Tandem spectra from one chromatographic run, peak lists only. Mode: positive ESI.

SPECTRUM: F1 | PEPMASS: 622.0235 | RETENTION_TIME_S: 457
mz	I(rel)
622.027	100
246.938	21
475.970	16
288.929	15
413.985	14
603.136	14
393.966	13
238.976	12
312.876	12
540.005	12

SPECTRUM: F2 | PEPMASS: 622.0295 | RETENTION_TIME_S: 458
mz	I(rel)
622.032	100
477.332	13
80.949	10
290.919	10
206.078	9
236.130	9
455.995	9
351.242	8
541.364	8
390.739	8

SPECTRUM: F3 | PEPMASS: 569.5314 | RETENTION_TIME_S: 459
mz	I(rel)
569.531	100
551.531	22
361.866	17
294.956	15
242.856	14
256.122	14
400.737	12
566.648	11
318.794	10
566.611	9

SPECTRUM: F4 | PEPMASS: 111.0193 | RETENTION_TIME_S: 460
mz	I(rel)
111.066	100
111.020	84
111.094	59
110.070	6

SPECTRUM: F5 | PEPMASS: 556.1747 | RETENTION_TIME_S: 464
mz	I(rel)
371.102	100
553.638	84
355.073	63
224.067	55
299.066	51
223.064	50
552.649	46
372.099	45
282.066	33
402.742	33

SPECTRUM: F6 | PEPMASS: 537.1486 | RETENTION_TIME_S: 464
mz	I(rel)
285.012	100
202.872	52
371.094	50
356.077	46
283.029	44
226.104	40
489.815	39
430.812	37
372.112	35
498.735	34

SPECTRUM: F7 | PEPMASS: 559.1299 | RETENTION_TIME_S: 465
mz	I(rel)
559.127	100
254.046	28
373.106	24
226.107	22
230.954	21
184.891	19
505.010	16
523.745	16
223.057	15
392.154	14

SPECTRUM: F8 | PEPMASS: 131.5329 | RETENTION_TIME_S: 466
mz	I(rel)
111.020	100
126.971	66
112.013	40
115.965	24
117.961	23
128.955	23
98.968	22

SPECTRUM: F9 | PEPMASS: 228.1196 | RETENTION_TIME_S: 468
mz	I(rel)
228.120	100
200.974	13
111.115	11
182.963	9
192.106	8
209.123	8
80.949	7
145.945	7
135.118	7
186.979	6

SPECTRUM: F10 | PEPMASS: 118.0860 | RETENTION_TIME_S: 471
mz	I(rel)
118.086	100
107.517	13

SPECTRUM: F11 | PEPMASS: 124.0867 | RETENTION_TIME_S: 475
mz	I(rel)
124.086	100
115.963	6

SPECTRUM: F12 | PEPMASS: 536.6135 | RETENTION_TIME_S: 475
mz	I(rel)
536.612	100
301.886	14
440.977	12
453.039	12
284.989	11
359.797	11
247.149	9
374.086	9
443.756	9
283.841	8

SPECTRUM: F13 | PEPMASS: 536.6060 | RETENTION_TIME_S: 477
mz	I(rel)
536.613	100
534.599	13
295.099	10
355.073	9
229.124	9
277.044	8
363.791	8
221.921	6
534.534	6
281.299	6

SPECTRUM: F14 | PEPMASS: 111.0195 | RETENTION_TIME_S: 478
mz	I(rel)
100.014	100

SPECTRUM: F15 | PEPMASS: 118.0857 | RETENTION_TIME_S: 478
mz	I(rel)
118.086	100
116.981	13
117.066	9
118.121	9
118.065	5

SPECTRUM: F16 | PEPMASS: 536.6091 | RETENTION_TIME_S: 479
mz	I(rel)
536.617	100
201.067	12
349.901	8
291.798	8
298.348	6
470.743	6
331.994	6
363.758	6
535.051	5
355.068	5

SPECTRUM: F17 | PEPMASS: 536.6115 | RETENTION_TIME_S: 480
mz	I(rel)
536.614	100
228.123	19
313.001	12
298.338	11
454.957	10
490.811	10
282.281	10
281.049	9
471.812	9
225.046	9

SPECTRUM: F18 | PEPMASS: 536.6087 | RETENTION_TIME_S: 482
mz	I(rel)
536.615	100
298.347	13
210.996	10
287.739	7
467.674	7
299.343	7
244.787	7
228.139	7
250.976	6
318.785	6

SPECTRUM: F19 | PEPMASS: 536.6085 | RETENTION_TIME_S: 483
mz	I(rel)
536.608	100
229.138	11
284.331	9
228.122	9
255.150	8
518.261	8
413.745	7
452.152	7
285.325	6
534.588	6

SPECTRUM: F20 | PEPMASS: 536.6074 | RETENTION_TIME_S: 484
mz	I(rel)
536.608	100
228.115	15
373.955	8
533.174	6
225.935	6
361.218	6
459.094	6
320.945	6
408.005	6
394.315	5

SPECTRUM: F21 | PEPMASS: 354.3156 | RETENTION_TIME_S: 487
mz	I(rel)
354.318	100
331.302	64
332.305	18
313.293	11
333.302	5
131.088	5
77.005	5
97.046	4
336.326	4
311.272	3

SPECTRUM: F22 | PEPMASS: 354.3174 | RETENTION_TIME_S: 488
mz	I(rel)
354.318	100
331.302	74
332.309	27
313.291	22
101.044	5
113.078	5
147.083	5
314.301	5
349.315	4
129.074	4

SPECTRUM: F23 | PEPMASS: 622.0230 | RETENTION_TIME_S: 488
mz	I(rel)
622.032	100
242.848	19
329.974	17
422.069	15
509.065	15
290.927	15
539.999	15
477.911	14
287.945	14
587.320	12

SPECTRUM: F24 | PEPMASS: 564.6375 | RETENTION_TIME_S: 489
mz	I(rel)
564.634	100
310.308	33
312.321	29
313.371	29
424.317	24
298.355	22
503.166	21
145.073	21
282.269	21
244.853	20

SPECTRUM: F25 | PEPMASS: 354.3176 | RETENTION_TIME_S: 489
mz	I(rel)
354.317	100
331.304	84
332.309	11
313.292	10
113.079	7
333.316	6
99.062	4
295.281	4
349.316	3
145.108	3

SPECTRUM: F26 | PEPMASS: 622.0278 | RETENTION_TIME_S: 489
mz	I(rel)
622.030	100
540.014	41
248.912	37
232.932	28
229.922	25
477.982	25
454.196	23
288.074	22
452.938	22
497.100	21

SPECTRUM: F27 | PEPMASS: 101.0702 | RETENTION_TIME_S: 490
mz	I(rel)
101.069	100
90.948	10

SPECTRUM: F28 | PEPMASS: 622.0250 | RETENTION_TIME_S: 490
mz	I(rel)
622.027	100
228.121	35
174.011	35
458.681	33
540.007	32
452.909	30
337.896	28
248.911	27
434.975	27
537.635	27

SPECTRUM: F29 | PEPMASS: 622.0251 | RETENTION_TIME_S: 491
mz	I(rel)
622.032	100
267.945	12
234.017	12
258.961	11
246.914	11
121.033	10
395.956	10
288.933	9
427.997	9
342.764	8

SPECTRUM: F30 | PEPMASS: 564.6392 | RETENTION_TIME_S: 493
mz	I(rel)
564.642	100
282.278	34
311.329	19
482.135	15
545.922	15
299.306	14
268.963	13
562.207	13
408.288	13
310.309	12

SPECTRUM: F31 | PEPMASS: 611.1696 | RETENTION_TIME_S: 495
mz	I(rel)
266.996	100
355.066	100
371.103	83
285.019	33
225.042	30
281.046	26
221.086	25
356.069	23
373.084	22
341.017	22

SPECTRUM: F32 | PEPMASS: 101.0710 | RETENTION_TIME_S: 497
mz	I(rel)
101.071	100
100.112	24

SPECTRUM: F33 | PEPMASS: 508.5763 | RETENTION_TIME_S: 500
mz	I(rel)
508.581	100
439.929	12
365.183	11
187.958	10
256.298	10
468.877	10
184.884	9
270.311	9
506.562	9
401.794	8

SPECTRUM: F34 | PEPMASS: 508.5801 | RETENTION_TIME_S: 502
mz	I(rel)
508.582	100
228.113	20
343.778	14
398.968	14
220.863	13
270.314	12
283.821	12
203.052	11
391.242	11
355.001	11

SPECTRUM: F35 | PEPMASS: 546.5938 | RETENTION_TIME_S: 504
mz	I(rel)
298.353	100
296.332	88
544.586	53
305.132	46
228.118	43
471.937	34
259.754	33
242.849	32
437.920	30
544.330	28

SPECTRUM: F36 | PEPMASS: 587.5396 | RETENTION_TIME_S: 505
mz	I(rel)
303.828	100
178.876	96
184.875	92
241.887	88
425.844	87
403.754	82
507.745	82
357.853	56

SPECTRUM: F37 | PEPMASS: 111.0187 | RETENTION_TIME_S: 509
mz	I(rel)
100.011	100
100.286	19

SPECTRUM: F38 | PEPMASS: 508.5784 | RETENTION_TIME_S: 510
mz	I(rel)
508.577	100
185.159	24
222.122	18
360.813	17
506.331	15
300.799	15
124.086	14
225.877	13
372.165	13
291.795	10

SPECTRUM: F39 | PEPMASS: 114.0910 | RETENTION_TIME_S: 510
mz	I(rel)
114.092	100
114.139	37
113.065	27
114.063	19
114.115	16

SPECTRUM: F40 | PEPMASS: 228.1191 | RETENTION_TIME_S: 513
mz	I(rel)
228.121	100
228.081	26
227.121	15
228.591	3

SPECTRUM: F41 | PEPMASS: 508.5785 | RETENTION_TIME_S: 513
mz	I(rel)
508.583	100
302.061	13
228.122	11
416.011	11
427.747	11
262.799	11
284.815	8
344.873	8
311.181	8
485.813	8

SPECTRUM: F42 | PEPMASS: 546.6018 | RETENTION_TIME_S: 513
mz	I(rel)
546.598	100
190.897	44
296.340	35
377.895	33
296.330	31
298.342	30
362.730	28
206.937	27
228.118	25
297.337	23

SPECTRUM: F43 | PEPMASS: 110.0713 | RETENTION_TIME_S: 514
mz	I(rel)
110.071	100
108.514	23

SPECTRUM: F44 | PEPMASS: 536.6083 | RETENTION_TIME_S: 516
mz	I(rel)
536.612	100
282.276	10
363.829	5
208.177	4
285.334	4
299.351	4
289.802	3
521.753	3
234.979	3
229.124	3

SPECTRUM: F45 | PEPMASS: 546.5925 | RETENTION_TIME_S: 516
mz	I(rel)
546.596	100
298.352	72
296.325	26
199.014	24
239.108	24
509.025	24
165.906	21
186.005	21
190.906	21
481.978	18

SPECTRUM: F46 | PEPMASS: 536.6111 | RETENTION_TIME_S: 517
mz	I(rel)
536.612	100
363.789	7
298.343	7
282.277	6
98.987	5
429.087	4
489.849	4
173.865	3
245.220	3
299.356	3

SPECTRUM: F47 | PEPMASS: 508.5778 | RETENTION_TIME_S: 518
mz	I(rel)
508.579	100
228.130	27
201.080	19
241.066	17
340.770	16
180.055	14
303.829	14
285.256	12
447.280	12
467.802	12

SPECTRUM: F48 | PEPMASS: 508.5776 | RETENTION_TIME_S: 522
mz	I(rel)
508.580	100
232.074	25
256.307	15
228.122	14
284.790	12
318.041	11
334.809	11
485.814	11
255.267	10
427.945	9

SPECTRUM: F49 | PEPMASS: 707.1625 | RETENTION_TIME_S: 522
mz	I(rel)
707.171	100
359.026	7
371.110	6
228.120	5
373.106	5
357.068	5
115.077	5
223.062	4
286.999	4
281.051	4

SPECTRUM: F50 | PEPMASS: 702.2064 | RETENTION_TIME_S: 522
mz	I(rel)
371.104	100
355.068	85
429.091	69
281.055	66
223.068	42
445.121	41
359.030	41
299.061	36
285.009	34
372.100	34

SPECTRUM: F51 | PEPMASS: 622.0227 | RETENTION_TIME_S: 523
mz	I(rel)
622.030	100
289.942	22
332.939	18
540.013	15
274.930	14
347.964	14
290.937	12
477.992	12
620.180	11
415.969	10

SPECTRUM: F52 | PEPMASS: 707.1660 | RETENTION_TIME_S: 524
mz	I(rel)
707.165	100
539.005	11
226.040	11
548.715	9
285.012	8
355.072	8
360.067	8
374.096	8
233.035	7
445.122	7

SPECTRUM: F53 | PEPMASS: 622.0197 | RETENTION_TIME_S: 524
mz	I(rel)
622.024	100
257.993	18
247.930	17
220.142	16
177.110	15
356.967	15
292.923	13
453.022	13
334.949	13
349.870	12

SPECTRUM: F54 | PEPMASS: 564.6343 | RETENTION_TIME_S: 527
mz	I(rel)
282.278	100
310.308	46
228.118	34
298.347	27
562.629	22
300.314	22
312.334	21
396.165	21
193.016	17
337.930	16

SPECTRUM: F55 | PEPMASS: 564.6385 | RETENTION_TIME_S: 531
mz	I(rel)
564.643	100
282.280	72
228.122	61
310.320	46
309.332	21
237.191	16
218.068	13
562.627	12
330.851	12
341.170	11

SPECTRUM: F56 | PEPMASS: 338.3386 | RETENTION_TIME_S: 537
mz	I(rel)
109.104	100
247.232	93
98.984	79
100.078	78
83.083	77
182.874	50
211.212	50

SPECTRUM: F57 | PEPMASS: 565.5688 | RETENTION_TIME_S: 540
mz	I(rel)
310.310	100
282.282	87
228.118	79
309.343	69
145.004	33
529.417	33
91.125	33
229.912	27
508.551	27
229.115	27

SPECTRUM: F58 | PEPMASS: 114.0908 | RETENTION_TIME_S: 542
mz	I(rel)
114.090	100
96.044	13

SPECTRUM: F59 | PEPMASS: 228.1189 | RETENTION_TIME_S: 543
mz	I(rel)
228.122	100
141.001	10
145.928	7
187.990	5

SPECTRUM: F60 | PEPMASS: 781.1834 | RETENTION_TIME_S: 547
mz	I(rel)
781.187	100
371.100	13
372.101	11
356.070	10
357.065	8
299.059	8
301.060	7
743.214	7
779.232	6
355.070	6

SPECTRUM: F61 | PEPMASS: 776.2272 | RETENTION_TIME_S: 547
mz	I(rel)
371.100	100
355.069	85
445.115	51
223.061	47
299.063	43
429.082	39
285.007	38
341.013	30
281.049	28
266.999	27

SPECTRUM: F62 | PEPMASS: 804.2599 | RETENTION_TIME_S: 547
mz	I(rel)
804.257	100
244.163	21
484.361	19
237.049	19
175.133	18
299.193	18
419.180	15
505.116	14
572.404	14
446.983	14

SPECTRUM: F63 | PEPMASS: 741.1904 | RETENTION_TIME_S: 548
mz	I(rel)
299.063	100
355.073	78
503.108	75
281.048	60
345.976	51
359.035	40
96.084	35
169.056	35
150.070	32
433.289	28

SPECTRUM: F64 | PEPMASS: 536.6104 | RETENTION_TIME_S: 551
mz	I(rel)
536.610	100
282.281	20
471.802	12
228.121	11
363.794	8
283.279	6
489.803	5
426.797	5
201.867	4
231.929	4

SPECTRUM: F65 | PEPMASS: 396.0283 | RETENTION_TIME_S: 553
mz	I(rel)
228.122	100
230.123	17
380.137	17
228.164	15
333.170	15
394.399	14
191.004	13
379.315	10

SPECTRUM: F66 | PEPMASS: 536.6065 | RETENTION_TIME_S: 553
mz	I(rel)
536.611	100
489.805	15
282.279	14
363.790	11
318.794	8
426.795	8
299.300	7
534.604	6
228.130	6
471.796	5

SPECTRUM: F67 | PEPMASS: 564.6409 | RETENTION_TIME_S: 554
mz	I(rel)
564.644	100
228.119	34
282.286	19
281.301	13
310.305	12
539.809	11
483.305	9
311.318	9
370.006	7
525.323	7

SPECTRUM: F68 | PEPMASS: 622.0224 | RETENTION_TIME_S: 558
mz	I(rel)
622.027	100
91.052	21
190.909	18
548.598	17
491.260	15
170.967	14
455.988	14
381.243	13
265.055	13
619.087	13

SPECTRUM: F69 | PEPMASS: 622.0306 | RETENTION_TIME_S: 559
mz	I(rel)
622.025	100
413.976	30
356.920	28
175.067	23
268.051	23
540.000	21
288.930	19
477.996	17
457.996	16
229.918	16

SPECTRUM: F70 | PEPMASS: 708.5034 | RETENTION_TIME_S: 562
mz	I(rel)
607.390	100
663.451	94
495.269	86
551.331	68
552.331	66
439.213	44
361.059	28
537.272	27
383.144	27
440.212	25

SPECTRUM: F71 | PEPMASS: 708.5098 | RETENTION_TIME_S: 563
mz	I(rel)
495.260	100
708.509	88
663.454	80
383.134	64
607.392	59
551.321	51
496.271	48
439.200	48
327.082	33
440.202	31

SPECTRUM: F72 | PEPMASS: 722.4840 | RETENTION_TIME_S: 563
mz	I(rel)
663.445	100
439.203	70
664.456	49
496.268	41
607.390	37
551.331	35
685.448	30
495.264	25
608.399	20
327.079	17

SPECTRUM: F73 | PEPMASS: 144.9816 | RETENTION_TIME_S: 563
mz	I(rel)
121.967	100
144.984	61
103.958	21
132.962	18
133.975	15
131.967	13

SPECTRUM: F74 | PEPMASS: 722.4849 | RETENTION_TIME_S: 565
mz	I(rel)
663.459	100
551.325	72
439.220	53
685.433	47
383.139	40
495.259	36
608.404	36
496.273	28
327.078	28
664.473	27

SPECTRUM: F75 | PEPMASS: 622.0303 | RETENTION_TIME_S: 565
mz	I(rel)
622.028	100
252.140	21
331.954	21
585.128	20
540.998	20
291.998	19
264.065	18
377.970	17
240.823	16
456.002	16

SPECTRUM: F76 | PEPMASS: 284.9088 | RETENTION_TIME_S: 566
mz	I(rel)
228.117	100
261.898	92
215.893	83
125.937	47
201.874	47
125.068	46
210.882	37
243.890	35
230.866	32
217.888	31

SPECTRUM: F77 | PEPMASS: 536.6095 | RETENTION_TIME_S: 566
mz	I(rel)
536.612	100
489.804	22
471.793	22
282.281	15
318.789	15
408.788	11
363.797	11
453.783	10
512.818	8
299.304	7

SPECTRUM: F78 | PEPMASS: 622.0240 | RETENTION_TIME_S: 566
mz	I(rel)
622.032	100
228.122	30
190.898	23
117.090	21
583.106	21
377.287	19
475.393	18
300.021	17
559.030	17
560.950	16

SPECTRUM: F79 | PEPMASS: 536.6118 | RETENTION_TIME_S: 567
mz	I(rel)
536.612	100
282.277	17
408.791	15
363.795	14
489.799	13
273.796	11
336.807	11
471.832	11
274.804	10
471.789	10

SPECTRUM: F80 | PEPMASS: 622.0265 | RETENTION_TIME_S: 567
mz	I(rel)
622.034	100
229.927	49
541.055	46
225.927	38
215.070	36
232.937	36
267.198	34
269.935	29
361.734	29
475.987	27

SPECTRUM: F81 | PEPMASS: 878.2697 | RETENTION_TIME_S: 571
mz	I(rel)
671.076	100
793.393	91
554.754	76
649.091	75
483.843	67
431.069	65
379.776	64
711.009	58
821.206	55
836.854	54

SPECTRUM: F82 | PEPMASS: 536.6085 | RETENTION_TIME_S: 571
mz	I(rel)
536.612	100
489.810	37
363.784	23
282.278	16
318.793	15
426.799	14
336.799	12
190.867	11
408.788	10
381.800	10

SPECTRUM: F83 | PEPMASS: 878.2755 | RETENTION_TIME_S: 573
mz	I(rel)
527.683	100
822.568	98
816.220	89
331.218	81
525.044	74
415.034	66
874.581	66
111.067	64
355.079	58
471.794	58

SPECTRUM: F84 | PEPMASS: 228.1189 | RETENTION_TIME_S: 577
mz	I(rel)
228.117	100
186.108	13
119.985	12
141.993	11
145.951	10
200.972	8
176.149	6
181.969	5
186.976	4

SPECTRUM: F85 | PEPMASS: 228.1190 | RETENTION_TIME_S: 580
mz	I(rel)
119.979	100
147.949	99
187.985	94
166.161	87
210.109	77
181.969	68
186.984	68
117.970	59
184.995	55

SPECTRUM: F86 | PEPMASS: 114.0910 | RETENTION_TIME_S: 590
mz	I(rel)
114.093	100
92.502	34

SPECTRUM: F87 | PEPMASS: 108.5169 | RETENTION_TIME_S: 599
mz	I(rel)
87.003	100
86.008	48
95.012	47
98.024	35

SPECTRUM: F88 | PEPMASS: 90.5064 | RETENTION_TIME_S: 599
mz	I(rel)
88.003	100
78.998	33
87.004	18
89.003	16
83.996	4
77.998	4

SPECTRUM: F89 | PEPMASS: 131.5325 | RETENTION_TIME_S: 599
mz	I(rel)
111.021	100
113.962	47
112.016	43
120.964	29
108.963	28
100.013	27
98.998	25
119.014	20
120.022	20
101.009	19

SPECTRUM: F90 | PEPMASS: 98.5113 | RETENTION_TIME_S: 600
mz	I(rel)
87.004	100
88.004	38
97.009	37
82.998	20
96.008	15
90.006	9
78.000	8
89.002	6
92.949	5
81.936	4

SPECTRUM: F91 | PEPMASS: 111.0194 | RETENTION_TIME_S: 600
mz	I(rel)
111.021	100
99.014	89
87.004	57
100.013	41
88.003	21
109.021	14
96.008	14
91.005	10
97.007	10
83.999	9

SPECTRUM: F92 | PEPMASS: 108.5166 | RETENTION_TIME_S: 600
mz	I(rel)
87.004	100
98.017	40
77.996	30
96.010	24
81.955	22
87.025	18
99.940	16
85.943	13
100.033	8
86.008	7

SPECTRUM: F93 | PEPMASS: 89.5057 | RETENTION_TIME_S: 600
mz	I(rel)
87.004	100
77.998	35
88.004	13
83.999	8
82.997	6
78.997	5

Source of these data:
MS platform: maXis
Study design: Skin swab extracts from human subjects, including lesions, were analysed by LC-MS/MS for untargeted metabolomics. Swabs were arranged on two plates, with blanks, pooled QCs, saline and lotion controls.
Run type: blank
Title: skin swabs
Accession: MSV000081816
